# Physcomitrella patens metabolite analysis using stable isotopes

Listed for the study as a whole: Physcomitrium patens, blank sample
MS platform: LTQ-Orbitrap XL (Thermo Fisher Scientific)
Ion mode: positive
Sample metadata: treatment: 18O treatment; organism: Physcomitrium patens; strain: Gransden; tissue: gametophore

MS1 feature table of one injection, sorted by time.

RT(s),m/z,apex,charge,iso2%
422,130.086,5.1e4,-,-
422,135.029,5.0e4,-,-
422,279.074,5.0e4,-,-
422,447.615,4.5e4,-,-
422,746.249,3.9e4,-,-
422,556.138,2.8e4,-,-
422,207.005,2.7e4,-,-
422,264.020,2.5e4,-,-
422,378.151,2.4e4,-,-
422,446.151,2.4e4,-,-
422,349.106,2.4e4,-,-
422,205.082,1.9e4,-,-
422,539.101,1.8e4,-,-
422,351.122,1.7e4,-,-
425,613.159,1.3e5,1,29
425,322.970,1.2e5,-,-
425,233.946,1.0e5,-,-
425,154.002,9.4e4,-,-
425,130.050,6.9e4,-,-
425,233.113,5.1e4,-,-
425,152.055,5.0e4,-,-
425,274.972,4.3e4,-,-
425,285.119,3.9e4,-,-
425,309.083,3.7e4,-,-
425,291.020,3.5e4,-,-
425,221.013,3.3e4,-,-
425,148.060,3.2e4,-,-
425,338.145,3.0e4,-,-
425,277.972,2.8e4,-,-
425,663.247,2.6e4,-,-
425,324.970,2.0e4,-,-
425,250.062,2.0e4,-,-
425,319.966,2.0e4,-,-
425,184.977,2.0e4,-,-
425,354.139,2.0e4,-,-
425,478.142,1.8e4,-,-
425,622.256,1.7e4,-,-
425,1108.413,1.7e4,-,-
425,351.078,1.6e4,-,-
425,280.212,1.6e4,-,-
425,441.019,1.6e4,-,-
427,460.203,1.3e5,1,-
427,342.139,1.1e5,1,-
427,118.089,7.5e4,-,-
427,118.081,5.8e4,-,-
427,118.090,5.3e4,-,-
427,120.090,4.7e4,-,-
427,263.087,4.6e4,-,-
427,237.019,3.5e4,-,-
427,508.363,3.2e4,-,-
427,118.077,2.5e4,-,-
427,118.092,2.4e4,-,-
427,578.230,2.4e4,-,-
427,186.040,2.1e4,-,-
427,119.083,1.9e4,-,-
427,428.037,1.8e4,-,-
427,530.057,1.8e4,-,-
429,175.108,3.9e4,-,-
429,313.143,3.4e4,-,-
429,211.019,2.1e4,-,-
429,306.075,2.0e4,-,-
429,420.173,1.9e4,-,-
429,107.505,1.7e4,-,-
432,171.149,1.4e5,-,-
432,204.992,4.5e4,-,-
432,220.118,4.4e4,-,-
432,203.139,4.1e4,-,-
432,306.997,2.1e4,-,-
432,180.127,2.0e4,-,-
432,187.135,1.9e4,-,-
432,116.107,1.8e4,-,-
432,190.029,1.8e4,-,-
434,392.288,4.7e4,1,-
434,128.018,2.7e4,-,-
436,172.060,5.8e4,-,-
436,279.159,2.7e4,-,-
436,381.096,2.0e4,-,-
436,531.065,1.8e4,1,-
436,116.510,1.6e4,-,-
439,229.975,1.5e5,1,-
439,195.088,9.1e4,1,-
439,163.133,7.2e4,-,-
439,190.071,2.7e4,-,-
439,241.122,2.0e4,-,-
442,182.985,8.7e4,1,-
442,251.016,4.2e4,-,-
442,273.077,2.5e4,-,-
444,314.145,1.1e5,1,17
444,113.133,4.6e4,1,-
444,241.050,4.5e4,1,8
444,135.065,2.7e4,-,-
444,136.004,2.1e4,-,-
444,259.061,1.9e4,-,-
444,229.155,1.8e4,-,-
444,195.026,1.6e4,-,-
447,110.020,2.1e4,-,-
452,180.159,1.9e4,-,-
455,203.184,3.4e4,-,-
460,274.176,1.8e4,1,-
460,276.970,1.7e4,-,-
